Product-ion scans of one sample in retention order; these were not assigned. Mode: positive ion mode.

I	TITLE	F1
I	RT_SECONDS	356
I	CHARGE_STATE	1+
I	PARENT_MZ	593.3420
| Product m/z | Rel. Int. |
| :-: | :-: |
| 136.0776 | 123 |
| 164.0730 | 123 |
| 180.1043 | 139 |
| 211.1258 | 128 |
| 225.1415 | 116 |
| 285.1635 | 335 |
| 343.1695 | 473 |
| 344.1772 | 1000 |
| 468.2560 | 143 |
| 593.3409 | 938 |
END

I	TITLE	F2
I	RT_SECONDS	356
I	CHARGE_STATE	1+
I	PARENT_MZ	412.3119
| Product m/z | Rel. Int. |
| :-: | :-: |
| 93.0711 | 105 |
| 119.0872 | 98 |
| 133.1029 | 96 |
| 159.1194 | 100 |
| 171.1190 | 126 |
| 199.1512 | 100 |
| 213.1667 | 91 |
| 281.2303 | 103 |
| 341.2519 | 1000 |
| 359.2628 | 498 |
END

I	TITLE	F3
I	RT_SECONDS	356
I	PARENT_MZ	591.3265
| Product m/z | Rel. Int. |
| :-: | :-: |
| 136.0779 | 160 |
| 164.0730 | 136 |
| 180.1040 | 77 |
| 211.1261 | 110 |
| 225.1420 | 88 |
| 299.1429 | 520 |
| 343.1697 | 1000 |
| 466.2395 | 480 |
| 467.2481 | 49 |
| 591.3257 | 811 |
END

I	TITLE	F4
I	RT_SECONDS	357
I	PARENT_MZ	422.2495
| Product m/z | Rel. Int. |
| :-: | :-: |
| 108.0823 | 130 |
| 130.0670 | 1000 |
| 168.1044 | 262 |
| 180.1045 | 206 |
| 293.1896 | 254 |
END

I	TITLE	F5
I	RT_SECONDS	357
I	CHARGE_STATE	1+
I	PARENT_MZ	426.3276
| Product m/z | Rel. Int. |
| :-: | :-: |
| 81.0711 | 101 |
| 95.0869 | 93 |
| 105.0714 | 124 |
| 107.0872 | 100 |
| 119.0874 | 101 |
| 145.1035 | 99 |
| 147.1187 | 83 |
| 159.1194 | 86 |
| 355.2679 | 1000 |
| 373.2786 | 559 |
END

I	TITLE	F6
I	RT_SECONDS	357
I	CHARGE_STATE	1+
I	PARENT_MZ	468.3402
| Product m/z | Rel. Int. |
| :-: | :-: |
| 81.0710 | 184 |
| 93.0711 | 245 |
| 95.0870 | 317 |
| 105.0714 | 217 |
| 107.0872 | 185 |
| 130.0671 | 376 |
| 145.1031 | 136 |
| 147.1188 | 120 |
| 405.2686 | 1000 |
| 423.2800 | 613 |
END

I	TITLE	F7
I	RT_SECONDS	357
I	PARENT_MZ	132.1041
| Product m/z | Rel. Int. |
| :-: | :-: |
| 69.0709 | 64 |
| 86.0976 | 1000 |
| 88.0055 | 230 |
| 89.0032 | 148 |
| 97.0110 | 97 |
| 98.0089 | 60 |
END

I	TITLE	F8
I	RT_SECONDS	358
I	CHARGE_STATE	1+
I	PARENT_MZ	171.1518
| Product m/z | Rel. Int. |
| :-: | :-: |
| 55.0553 | 236 |
| 72.0454 | 991 |
| 83.0867 | 328 |
| 89.0722 | 960 |
| 100.1135 | 102 |
| 171.1517 | 1000 |
END

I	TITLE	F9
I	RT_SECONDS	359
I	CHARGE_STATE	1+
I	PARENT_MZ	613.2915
| Product m/z | Rel. Int. |
| :-: | :-: |
| 126.0237 | 811 |
| 157.1034 | 160 |
| 209.1354 | 243 |
| 227.1462 | 186 |
| 319.2462 | 208 |
| 337.2568 | 305 |
| 462.2733 | 1000 |
| 480.2843 | 596 |
| 498.2951 | 411 |
| 516.3058 | 213 |
END

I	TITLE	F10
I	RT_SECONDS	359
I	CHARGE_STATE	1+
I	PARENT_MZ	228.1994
| Product m/z | Rel. Int. |
| :-: | :-: |
| 55.0553 | 362 |
| 67.0553 | 462 |
| 69.0709 | 206 |
| 81.0711 | 508 |
| 83.0867 | 336 |
| 95.0870 | 1000 |
| 97.1026 | 212 |
| 109.1028 | 496 |
| 175.1508 | 503 |
| 193.1617 | 244 |
END

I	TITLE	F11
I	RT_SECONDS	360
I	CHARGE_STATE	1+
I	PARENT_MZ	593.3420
| Product m/z | Rel. Int. |
| :-: | :-: |
| 164.0732 | 128 |
| 180.1042 | 201 |
| 211.1257 | 158 |
| 212.1330 | 112 |
| 271.1471 | 111 |
| 285.1636 | 425 |
| 343.1696 | 494 |
| 344.1774 | 1000 |
| 468.2564 | 159 |
| 593.3408 | 899 |
END

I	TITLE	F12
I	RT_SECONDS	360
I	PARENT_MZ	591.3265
| Product m/z | Rel. Int. |
| :-: | :-: |
| 136.0778 | 180 |
| 164.0724 | 183 |
| 180.1042 | 106 |
| 211.1257 | 146 |
| 225.1415 | 89 |
| 271.1475 | 72 |
| 299.1431 | 760 |
| 343.1698 | 1000 |
| 466.2403 | 618 |
| 591.3252 | 807 |
END

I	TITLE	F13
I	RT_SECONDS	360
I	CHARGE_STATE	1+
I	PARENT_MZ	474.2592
| Product m/z | Rel. Int. |
| :-: | :-: |
| 93.0713 | 97 |
| 107.0872 | 104 |
| 119.0873 | 88 |
| 159.1192 | 91 |
| 171.1184 | 102 |
| 199.1511 | 145 |
| 323.2413 | 215 |
| 341.2517 | 642 |
| 359.2627 | 1000 |
| 394.3008 | 107 |
END

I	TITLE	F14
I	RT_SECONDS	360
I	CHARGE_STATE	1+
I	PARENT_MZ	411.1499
| Product m/z | Rel. Int. |
| :-: | :-: |
| 107.0506 | 1000 |
| 119.0508 | 78 |
| 153.0567 | 78 |
| 167.0367 | 92 |
| 179.0363 | 124 |
| 193.0514 | 184 |
| 287.0953 | 145 |
| 299.0956 | 145 |
| 305.1073 | 53 |
| 317.1046 | 55 |
END

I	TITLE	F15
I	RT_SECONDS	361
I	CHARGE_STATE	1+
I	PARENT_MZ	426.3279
| Product m/z | Rel. Int. |
| :-: | :-: |
| 81.0710 | 110 |
| 95.0868 | 125 |
| 105.0714 | 109 |
| 107.0870 | 110 |
| 119.0873 | 116 |
| 133.1027 | 83 |
| 145.1028 | 90 |
| 159.1189 | 94 |
| 355.2676 | 1000 |
| 373.2786 | 672 |
END

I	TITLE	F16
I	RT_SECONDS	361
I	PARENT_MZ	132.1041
| Product m/z | Rel. Int. |
| :-: | :-: |
| 69.0709 | 61 |
| 86.0976 | 1000 |
| 88.0055 | 232 |
| 89.0032 | 147 |
| 97.0109 | 90 |
| 98.0086 | 59 |
| 115.9658 | 40 |
END

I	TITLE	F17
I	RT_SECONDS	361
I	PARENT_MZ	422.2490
| Product m/z | Rel. Int. |
| :-: | :-: |
| 108.0822 | 113 |
| 130.0671 | 1000 |
| 168.1042 | 295 |
| 180.1047 | 170 |
| 293.1895 | 213 |
| 387.2597 | 76 |
| 405.2682 | 104 |
END

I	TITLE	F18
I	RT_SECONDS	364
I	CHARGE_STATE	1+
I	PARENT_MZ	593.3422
| Product m/z | Rel. Int. |
| :-: | :-: |
| 164.0732 | 151 |
| 180.1044 | 465 |
| 211.1258 | 144 |
| 225.1424 | 128 |
| 285.1635 | 404 |
| 303.1741 | 159 |
| 343.1695 | 578 |
| 344.1772 | 1000 |
| 468.2549 | 169 |
| 593.3408 | 953 |
END

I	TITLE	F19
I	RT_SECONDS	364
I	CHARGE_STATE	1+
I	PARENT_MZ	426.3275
| Product m/z | Rel. Int. |
| :-: | :-: |
| 81.0710 | 95 |
| 93.0713 | 75 |
| 105.0714 | 104 |
| 107.0873 | 98 |
| 133.1033 | 89 |
| 145.1032 | 83 |
| 159.1194 | 90 |
| 213.1666 | 84 |
| 355.2675 | 1000 |
| 373.2784 | 582 |
END

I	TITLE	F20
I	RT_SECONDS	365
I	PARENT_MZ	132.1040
| Product m/z | Rel. Int. |
| :-: | :-: |
| 69.0709 | 61 |
| 86.0976 | 1000 |
| 88.0055 | 350 |
| 89.0031 | 173 |
| 97.0109 | 180 |
| 98.0086 | 80 |
| 115.9658 | 50 |
END

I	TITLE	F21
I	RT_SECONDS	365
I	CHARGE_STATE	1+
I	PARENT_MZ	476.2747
| Product m/z | Rel. Int. |
| :-: | :-: |
| 81.0710 | 124 |
| 93.0710 | 102 |
| 95.0870 | 107 |
| 107.0869 | 144 |
| 119.0874 | 99 |
| 121.1027 | 154 |
| 307.2466 | 138 |
| 325.2567 | 292 |
| 343.2674 | 1000 |
| 361.2786 | 182 |
END

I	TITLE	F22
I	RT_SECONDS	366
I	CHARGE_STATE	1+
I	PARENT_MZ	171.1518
| Product m/z | Rel. Int. |
| :-: | :-: |
| 55.0553 | 199 |
| 72.0454 | 1000 |
| 83.0867 | 281 |
| 89.0722 | 913 |
| 100.1135 | 107 |
| 171.1517 | 958 |
END

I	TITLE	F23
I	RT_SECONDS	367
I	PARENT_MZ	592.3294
| Product m/z | Rel. Int. |
| :-: | :-: |
| 124.0776 | 115 |
| 136.0778 | 238 |
| 164.0728 | 293 |
| 180.1044 | 513 |
| 303.1745 | 144 |
| 343.1694 | 1000 |
| 344.1739 | 525 |
| 466.2409 | 132 |
| 467.2418 | 94 |
| 592.3294 | 387 |
END

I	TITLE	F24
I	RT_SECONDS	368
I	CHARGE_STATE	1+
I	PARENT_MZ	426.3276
| Product m/z | Rel. Int. |
| :-: | :-: |
| 105.0713 | 123 |
| 107.0870 | 157 |
| 119.0872 | 149 |
| 133.1031 | 132 |
| 145.1032 | 116 |
| 147.1189 | 156 |
| 159.1192 | 103 |
| 161.1348 | 105 |
| 355.2675 | 582 |
| 373.2783 | 1000 |
END

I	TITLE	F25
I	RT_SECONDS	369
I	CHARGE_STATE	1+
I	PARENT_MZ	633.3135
| Product m/z | Rel. Int. |
| :-: | :-: |
| 81.9246 | 53 |
| 278.0347 | 53 |
| 299.1431 | 65 |
| 329.1316 | 298 |
| 331.1450 | 159 |
| 341.1303 | 313 |
| 343.1474 | 105 |
| 458.1454 | 56 |
| 508.2261 | 83 |
| 633.3131 | 1000 |
END

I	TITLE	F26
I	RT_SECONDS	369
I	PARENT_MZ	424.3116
| Product m/z | Rel. Int. |
| :-: | :-: |
| 95.0868 | 83 |
| 119.0870 | 104 |
| 133.1033 | 74 |
| 145.1033 | 98 |
| 157.1040 | 122 |
| 335.2422 | 83 |
| 353.2527 | 424 |
| 371.2634 | 1000 |
| 389.2746 | 182 |
| 424.3121 | 186 |
END

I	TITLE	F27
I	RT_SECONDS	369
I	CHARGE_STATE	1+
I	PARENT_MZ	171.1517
| Product m/z | Rel. Int. |
| :-: | :-: |
| 55.0552 | 198 |
| 72.0454 | 979 |
| 83.0866 | 257 |
| 89.0721 | 846 |
| 98.8679 | 40 |
| 100.1137 | 66 |
| 171.1516 | 1000 |
END

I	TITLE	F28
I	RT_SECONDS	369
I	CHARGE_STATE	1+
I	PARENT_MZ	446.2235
| Product m/z | Rel. Int. |
| :-: | :-: |
| 69.0345 | 333 |
| 83.0503 | 113 |
| 85.0296 | 80 |
| 107.0869 | 119 |
| 111.0458 | 55 |
| 119.0872 | 1000 |
| 129.0564 | 108 |
| 133.0671 | 179 |
| 135.0823 | 125 |
| 147.0675 | 255 |
END

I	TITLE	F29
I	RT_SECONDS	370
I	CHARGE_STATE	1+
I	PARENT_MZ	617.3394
| Product m/z | Rel. Int. |
| :-: | :-: |
| 94.8861 | 84 |
| 146.0596 | 129 |
| 148.0753 | 166 |
| 184.0762 | 82 |
| 202.0867 | 958 |
| 313.1563 | 1000 |
| 315.1733 | 401 |
| 319.8294 | 81 |
| 325.1565 | 444 |
| 617.3405 | 626 |
END

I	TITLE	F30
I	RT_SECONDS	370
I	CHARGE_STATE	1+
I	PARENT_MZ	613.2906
| Product m/z | Rel. Int. |
| :-: | :-: |
| 126.0237 | 773 |
| 199.1507 | 161 |
| 209.1356 | 215 |
| 227.1460 | 148 |
| 319.2463 | 226 |
| 337.2564 | 368 |
| 462.2731 | 1000 |
| 480.2834 | 526 |
| 498.2946 | 410 |
| 516.3051 | 190 |
END

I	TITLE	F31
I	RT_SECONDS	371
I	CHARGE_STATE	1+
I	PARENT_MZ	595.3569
| Product m/z | Rel. Int. |
| :-: | :-: |
| 124.0774 | 108 |
| 138.0932 | 56 |
| 180.1044 | 1000 |
| 303.1744 | 247 |
| 305.1900 | 45 |
END

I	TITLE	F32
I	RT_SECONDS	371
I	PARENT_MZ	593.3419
| Product m/z | Rel. Int. |
| :-: | :-: |
| 124.0775 | 224 |
| 138.0934 | 72 |
| 164.0729 | 60 |
| 180.1044 | 1000 |
| 285.1637 | 46 |
| 303.1743 | 564 |
| 343.1696 | 81 |
| 344.1772 | 104 |
| 468.2551 | 73 |
| 593.3409 | 66 |
END

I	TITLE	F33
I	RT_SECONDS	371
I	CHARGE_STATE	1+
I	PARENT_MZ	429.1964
| Product m/z | Rel. Int. |
| :-: | :-: |
| 69.0346 | 253 |
| 83.0504 | 71 |
| 91.0555 | 94 |
| 93.0711 | 56 |
| 107.0870 | 105 |
| 119.0872 | 1000 |
| 129.0564 | 66 |
| 133.0667 | 255 |
| 135.0824 | 109 |
| 147.0676 | 146 |
END

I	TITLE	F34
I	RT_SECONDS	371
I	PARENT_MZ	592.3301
| Product m/z | Rel. Int. |
| :-: | :-: |
| 136.0777 | 263 |
| 164.0728 | 257 |
| 180.1044 | 588 |
| 211.1253 | 100 |
| 303.1743 | 547 |
| 343.1695 | 1000 |
| 344.1732 | 609 |
| 467.2433 | 114 |
| 468.2542 | 154 |
| 592.3302 | 509 |
END

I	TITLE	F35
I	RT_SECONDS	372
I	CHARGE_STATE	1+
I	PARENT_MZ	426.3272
| Product m/z | Rel. Int. |
| :-: | :-: |
| 105.0713 | 115 |
| 107.0870 | 126 |
| 119.0872 | 123 |
| 133.1031 | 98 |
| 145.1033 | 126 |
| 147.1189 | 103 |
| 159.1190 | 103 |
| 213.1666 | 104 |
| 355.2675 | 1000 |
| 373.2783 | 777 |
END

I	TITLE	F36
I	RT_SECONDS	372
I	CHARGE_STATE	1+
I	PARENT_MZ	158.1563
| Product m/z | Rel. Int. |
| :-: | :-: |
| 57.0709 | 198 |
| 102.0928 | 432 |
| 112.1134 | 29 |
| 158.1562 | 1000 |
END

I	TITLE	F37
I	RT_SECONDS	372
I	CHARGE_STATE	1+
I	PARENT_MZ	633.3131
| Product m/z | Rel. Int. |
| :-: | :-: |
| 124.9909 | 43 |
| 164.0492 | 60 |
| 299.1443 | 51 |
| 329.1305 | 293 |
| 331.1452 | 92 |
| 341.1310 | 255 |
| 343.1457 | 90 |
| 633.3139 | 1000 |
END

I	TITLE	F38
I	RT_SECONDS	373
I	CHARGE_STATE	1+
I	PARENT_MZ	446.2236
| Product m/z | Rel. Int. |
| :-: | :-: |
| 69.0345 | 374 |
| 83.0503 | 101 |
| 85.0296 | 88 |
| 107.0871 | 126 |
| 119.0872 | 1000 |
| 129.0564 | 105 |
| 133.0668 | 222 |
| 135.0823 | 137 |
| 147.0672 | 266 |
| 149.0621 | 80 |
END

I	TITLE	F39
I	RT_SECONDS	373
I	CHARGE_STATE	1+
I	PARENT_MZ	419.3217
| Product m/z | Rel. Int. |
| :-: | :-: |
| 57.0710 | 546 |
| 63.9590 | 40 |
| 66.9908 | 51 |
| 71.0866 | 1000 |
| 85.1023 | 507 |
| 98.8656 | 46 |
| 121.0306 | 58 |
| 127.1501 | 69 |
| 149.0255 | 970 |
END

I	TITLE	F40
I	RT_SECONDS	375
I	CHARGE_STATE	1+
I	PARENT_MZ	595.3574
| Product m/z | Rel. Int. |
| :-: | :-: |
| 124.0775 | 108 |
| 138.0933 | 63 |
| 180.1044 | 1000 |
| 303.1743 | 268 |
| 305.1899 | 52 |
END

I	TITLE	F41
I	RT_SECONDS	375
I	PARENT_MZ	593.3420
| Product m/z | Rel. Int. |
| :-: | :-: |
| 124.0774 | 208 |
| 136.0774 | 59 |
| 138.0932 | 68 |
| 180.1043 | 1000 |
| 285.1638 | 74 |
| 303.1743 | 496 |
| 343.1693 | 117 |
| 344.1770 | 218 |
| 468.2544 | 76 |
| 593.3409 | 170 |
END

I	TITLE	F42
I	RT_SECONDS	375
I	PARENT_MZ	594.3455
| Product m/z | Rel. Int. |
| :-: | :-: |
| 124.0775 | 220 |
| 180.1044 | 1000 |
| 181.1079 | 217 |
| 285.1630 | 64 |
| 303.1745 | 434 |
| 304.1777 | 188 |
| 343.1695 | 87 |
| 344.1764 | 188 |
| 345.1811 | 95 |
| 594.3448 | 118 |
END

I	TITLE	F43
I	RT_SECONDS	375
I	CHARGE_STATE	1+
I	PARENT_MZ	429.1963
| Product m/z | Rel. Int. |
| :-: | :-: |
| 69.0346 | 211 |
| 93.0712 | 60 |
| 105.0712 | 75 |
| 107.0870 | 121 |
| 111.0454 | 58 |
| 119.0873 | 1000 |
| 133.0668 | 249 |
| 135.0824 | 83 |
| 147.0670 | 112 |
| 357.2737 | 56 |
END

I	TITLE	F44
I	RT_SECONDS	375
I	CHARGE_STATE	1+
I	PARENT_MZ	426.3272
| Product m/z | Rel. Int. |
| :-: | :-: |
| 105.0714 | 153 |
| 107.0870 | 168 |
| 119.0872 | 156 |
| 133.1030 | 133 |
| 145.1031 | 113 |
| 147.1187 | 148 |
| 159.1192 | 126 |
| 213.1666 | 115 |
| 355.2679 | 972 |
| 373.2784 | 1000 |
END

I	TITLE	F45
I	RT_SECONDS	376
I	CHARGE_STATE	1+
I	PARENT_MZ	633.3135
| Product m/z | Rel. Int. |
| :-: | :-: |
| 60.9132 | 53 |
| 329.1290 | 310 |
| 331.1460 | 98 |
| 341.1301 | 282 |
| 343.1470 | 151 |
| 596.1443 | 77 |
| 633.3118 | 1000 |
END

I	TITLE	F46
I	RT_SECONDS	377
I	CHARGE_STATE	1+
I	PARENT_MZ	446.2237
| Product m/z | Rel. Int. |
| :-: | :-: |
| 69.0345 | 377 |
| 83.0504 | 77 |
| 85.0297 | 91 |
| 107.0871 | 131 |
| 119.0872 | 1000 |
| 129.0564 | 100 |
| 133.0667 | 265 |
| 135.0824 | 131 |
| 147.0673 | 278 |
| 149.0620 | 76 |
END

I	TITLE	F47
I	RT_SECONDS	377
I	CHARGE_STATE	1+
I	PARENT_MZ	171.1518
| Product m/z | Rel. Int. |
| :-: | :-: |
| 55.0553 | 215 |
| 72.0454 | 1000 |
| 83.0867 | 333 |
| 89.0721 | 795 |
| 100.1138 | 59 |
| 171.1516 | 908 |
END

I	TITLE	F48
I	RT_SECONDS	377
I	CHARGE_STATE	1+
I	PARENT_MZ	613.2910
| Product m/z | Rel. Int. |
| :-: | :-: |
| 126.0238 | 684 |
| 208.0667 | 147 |
| 209.1356 | 234 |
| 227.1465 | 156 |
| 319.2462 | 204 |
| 337.2569 | 327 |
| 462.2736 | 1000 |
| 480.2841 | 566 |
| 498.2956 | 446 |
| 516.3054 | 165 |
END

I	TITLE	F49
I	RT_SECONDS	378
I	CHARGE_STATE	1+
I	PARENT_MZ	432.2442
| Product m/z | Rel. Int. |
| :-: | :-: |
| 69.0347 | 72 |
| 93.0713 | 104 |
| 105.0714 | 1000 |
| 121.0665 | 287 |
| 147.0670 | 42 |
| 387.1845 | 78 |
END

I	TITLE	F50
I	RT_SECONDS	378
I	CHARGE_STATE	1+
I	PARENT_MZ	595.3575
| Product m/z | Rel. Int. |
| :-: | :-: |
| 124.0775 | 115 |
| 138.0934 | 56 |
| 180.1044 | 1000 |
| 303.1745 | 292 |
| 305.1898 | 47 |
END

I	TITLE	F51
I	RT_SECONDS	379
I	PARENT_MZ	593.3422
| Product m/z | Rel. Int. |
| :-: | :-: |
| 124.0775 | 192 |
| 136.0776 | 105 |
| 164.0729 | 135 |
| 180.1044 | 1000 |
| 285.1638 | 292 |
| 303.1745 | 495 |
| 343.1696 | 386 |
| 344.1774 | 821 |
| 468.2551 | 136 |
| 593.3412 | 659 |
END

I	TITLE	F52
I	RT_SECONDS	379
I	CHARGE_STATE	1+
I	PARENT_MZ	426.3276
| Product m/z | Rel. Int. |
| :-: | :-: |
| 93.0713 | 86 |
| 95.0868 | 105 |
| 107.0872 | 81 |
| 119.0873 | 141 |
| 133.1031 | 91 |
| 147.1189 | 86 |
| 159.1191 | 81 |
| 213.1669 | 94 |
| 355.2676 | 1000 |
| 373.2786 | 624 |
END

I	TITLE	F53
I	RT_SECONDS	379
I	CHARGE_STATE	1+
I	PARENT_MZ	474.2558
| Product m/z | Rel. Int. |
| :-: | :-: |
| 69.0347 | 187 |
| 83.0503 | 55 |
| 107.0873 | 71 |
| 111.0457 | 88 |
| 119.0873 | 1000 |
| 133.0668 | 276 |
| 135.0821 | 93 |
| 147.0673 | 233 |
| 359.2624 | 75 |
| 429.1962 | 137 |
END

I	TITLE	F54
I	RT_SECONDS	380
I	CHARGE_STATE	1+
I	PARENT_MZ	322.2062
| Product m/z | Rel. Int. |
| :-: | :-: |
| 135.0824 | 96 |
| 151.0774 | 278 |
| 191.1094 | 1000 |
| 305.1790 | 195 |
END

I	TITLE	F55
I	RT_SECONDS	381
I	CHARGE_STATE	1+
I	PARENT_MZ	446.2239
| Product m/z | Rel. Int. |
| :-: | :-: |
| 69.0345 | 358 |
| 83.0502 | 124 |
| 85.0297 | 135 |
| 107.0870 | 159 |
| 119.0872 | 1000 |
| 129.0562 | 105 |
| 133.0665 | 302 |
| 135.0823 | 151 |
| 147.0677 | 268 |
| 149.0618 | 194 |
END

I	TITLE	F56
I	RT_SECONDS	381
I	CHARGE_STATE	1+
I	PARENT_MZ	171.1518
| Product m/z | Rel. Int. |
| :-: | :-: |
| 55.0552 | 224 |
| 72.0454 | 989 |
| 83.0866 | 332 |
| 89.0722 | 992 |
| 100.1136 | 76 |
| 123.1163 | 44 |
| 171.1516 | 1000 |
END

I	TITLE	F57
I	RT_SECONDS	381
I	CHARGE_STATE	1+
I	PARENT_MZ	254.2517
| Product m/z | Rel. Int. |
| :-: | :-: |
| 55.0552 | 97 |
| 56.0506 | 89 |
| 57.0709 | 84 |
| 67.0552 | 141 |
| 69.0710 | 130 |
| 79.0553 | 83 |
| 81.0711 | 86 |
| 95.0869 | 89 |
| 224.2408 | 132 |
| 254.2514 | 1000 |
END

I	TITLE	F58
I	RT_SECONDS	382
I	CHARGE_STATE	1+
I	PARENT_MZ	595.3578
| Product m/z | Rel. Int. |
| :-: | :-: |
| 83.0867 | 47 |
| 124.0776 | 104 |
| 138.0932 | 42 |
| 180.1045 | 1000 |
| 303.1745 | 305 |
| 305.1891 | 41 |
| 344.1757 | 72 |
| 345.1836 | 139 |
| 470.2714 | 63 |
| 595.3533 | 174 |
END

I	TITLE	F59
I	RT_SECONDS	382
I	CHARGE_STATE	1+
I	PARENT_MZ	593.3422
| Product m/z | Rel. Int. |
| :-: | :-: |
| 164.0728 | 161 |
| 180.1044 | 121 |
| 211.1260 | 148 |
| 225.1413 | 120 |
| 271.1482 | 126 |
| 285.1637 | 350 |
| 343.1697 | 560 |
| 344.1773 | 878 |
| 468.2583 | 128 |
| 593.3411 | 1000 |
END

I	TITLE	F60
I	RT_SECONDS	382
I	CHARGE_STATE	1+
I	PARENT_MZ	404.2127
| Product m/z | Rel. Int. |
| :-: | :-: |
| 69.0346 | 156 |
| 85.0297 | 45 |
| 93.0712 | 180 |
| 105.0714 | 1000 |
| 121.0666 | 411 |
| 129.0565 | 50 |
| 267.1269 | 46 |
END

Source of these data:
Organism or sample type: Mus musculus
Instrument: Q Exactive
Title: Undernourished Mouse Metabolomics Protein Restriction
